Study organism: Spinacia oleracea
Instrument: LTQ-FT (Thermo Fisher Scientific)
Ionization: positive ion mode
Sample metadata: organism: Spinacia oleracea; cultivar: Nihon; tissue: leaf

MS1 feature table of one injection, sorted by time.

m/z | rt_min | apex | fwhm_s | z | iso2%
552.868 | 47.45 | 1.4e4 | 15 | - | -
394.908 | 47.45 | 1.1e4 | 22 | - | -
502.608 | 47.45 | 1.1e4 | 27 | - | -
425.284 | 47.45 | 9.5e3 | 15 | - | -
460.727 | 47.45 | 8.6e3 | 15 | - | -
1071.905 | 47.48 | 2.0e4 | 16 | - | -
1072.239 | 47.48 | 1.7e4 | 16 | 1 | -
614.275 | 47.48 | 1.4e4 | 5 | - | -
381.036 | 47.51 | 8.7e3 | 58 | - | -
1105.672 | 47.54 | 8.8e3 | 20 | - | -
552.850 | 47.57 | 1.2e4 | 17 | - | -
552.857 | 47.66 | 1.1e4 | 18 | - | -
394.901 | 47.66 | 9.7e3 | 22 | - | -
691.063 | 47.69 | 1.6e4 | 31 | - | -
614.284 | 47.69 | 1.5e4 | 20 | - | -
614.304 | 47.72 | 1.5e4 | 11 | - | -
691.088 | 47.72 | 1.4e4 | 9 | - | -
789.813 | 47.72 | 1.1e4 | 7 | - | -
460.730 | 47.72 | 7.9e3 | 11 | - | -
236.184 | 47.75 | 1.8e4 | 15 | - | -
353.269 | 47.75 | 1.6e4 | 11 | - | -
789.782 | 47.75 | 1.2e4 | 18 | - | -
309.998 | 47.78 | 1.7e4 | 15 | - | -
394.896 | 47.78 | 1.1e4 | 7 | - | -
788.604 | 47.81 | 1.2e4 | 16 | - | -
691.035 | 47.85 | 1.2e4 | 9 | - | -
614.256 | 47.85 | 1.1e4 | 9 | - | -
789.758 | 47.85 | 9.9e3 | 11 | - | -
425.263 | 47.88 | 8.9e3 | 11 | - | -
541.617 | 47.91 | 9.1e3 | 22 | - | -
309.998 | 47.94 | 2.0e4 | 20 | - | -
460.708 | 47.94 | 9.9e3 | 11 | - | -
425.270 | 47.94 | 9.5e3 | 20 | - | -
541.283 | 47.97 | 2.3e4 | 31 | - | -
552.847 | 47.97 | 1.4e4 | 13 | - | -
551.353 | 47.97 | 1.2e4 | 36 | - | -
552.855 | 48.03 | 1.1e4 | 9 | - | -
502.596 | 48.03 | 8.9e3 | 9 | - | -
460.714 | 48.03 | 7.9e3 | 9 | - | -
425.275 | 48.03 | 7.8e3 | 17 | - | -
308.001 | 48.06 | 2.0e4 | 15 | - | -
691.073 | 48.09 | 1.2e4 | 9 | - | -
552.861 | 48.09 | 9.9e3 | 18 | - | -
788.605 | 48.12 | 8.7e3 | 24 | - | -
789.765 | 48.15 | 1.1e4 | 13 | - | -
691.044 | 48.18 | 1.5e4 | 7 | - | -
552.838 | 48.18 | 1.2e4 | 11 | - | -
394.889 | 48.18 | 9.8e3 | 13 | - | -
502.581 | 48.18 | 9.0e3 | 11 | - | -
1105.651 | 48.18 | 8.6e3 | 9 | - | -
350.117 | 48.21 | 1.9e4 | 103 | - | -
614.267 | 48.27 | 1.7e4 | 27 | - | -
691.053 | 48.27 | 1.7e4 | 9 | - | -
460.710 | 48.27 | 9.4e3 | 9 | - | -
502.588 | 48.27 | 9.0e3 | 29 | - | -
541.282 | 48.30 | 1.8e4 | 26 | - | -
789.776 | 48.30 | 1.3e4 | 13 | - | -
394.892 | 48.30 | 1.0e4 | 16 | - | -
921.397 | 48.30 | 1.0e4 | 16 | - | -
1368.864 | 48.33 | 2.4e4 | 16 | 1 | 31
614.281 | 48.33 | 1.6e4 | 11 | - | -
460.416 | 48.33 | 1.4e4 | 54 | 1 | -
1105.678 | 48.33 | 1.2e4 | 14 | - | -
1394.880 | 48.33 | 1.0e4 | 20 | 1 | 67
788.605 | 48.33 | 9.7e3 | 16 | - | -
614.257 | 48.36 | 1.6e4 | 26 | - | -
353.269 | 48.36 | 1.5e4 | 11 | 1 | -
872.772 | 48.36 | 1.1e4 | 14 | 1 | -
394.880 | 48.36 | 1.0e4 | 11 | - | -
425.255 | 48.36 | 8.7e3 | 20 | - | -
726.361 | 48.36 | 7.8e3 | 16 | 1 | -
311.995 | 48.39 | 8.3e3 | 45 | - | -
308.001 | 48.42 | 2.2e4 | 22 | - | -
691.037 | 48.42 | 1.8e4 | 24 | - | -
789.753 | 48.42 | 1.4e4 | 33 | - | -
552.838 | 48.45 | 1.1e4 | 16 | - | -
1382.041 | 48.45 | 9.3e3 | 25 | - | -
308.001 | 48.55 | 1.8e4 | 12 | - | -
394.898 | 48.64 | 8.3e3 | 15 | - | -
614.279 | 48.68 | 1.2e4 | 8 | - | -
1105.679 | 48.68 | 1.1e4 | 8 | - | -
789.782 | 48.68 | 1.1e4 | 8 | - | -
425.275 | 48.68 | 8.1e3 | 13 | - | -
541.282 | 48.71 | 1.6e4 | 13 | - | -
552.820 | 48.74 | 1.2e4 | 8 | - | -
502.569 | 48.74 | 8.9e3 | 30 | - | -
691.007 | 48.77 | 1.4e4 | 10 | - | -
614.231 | 48.77 | 1.3e4 | 6 | - | -
789.718 | 48.77 | 1.1e4 | 10 | - | -
394.867 | 48.77 | 8.6e3 | 8 | - | -
460.677 | 48.77 | 8.1e3 | 8 | - | -
614.246 | 48.80 | 1.4e4 | 13 | - | -
691.057 | 48.87 | 1.2e4 | 17 | - | -
614.275 | 48.87 | 1.1e4 | 8 | - | -
691.040 | 48.93 | 1.6e4 | 34 | - | -
614.262 | 48.93 | 1.6e4 | 29 | - | -
552.836 | 48.93 | 1.2e4 | 34 | - | -
502.580 | 48.93 | 9.4e3 | 29 | - | -
460.699 | 48.93 | 8.0e3 | 30 | - | -
236.184 | 48.96 | 1.9e4 | 19 | - | -
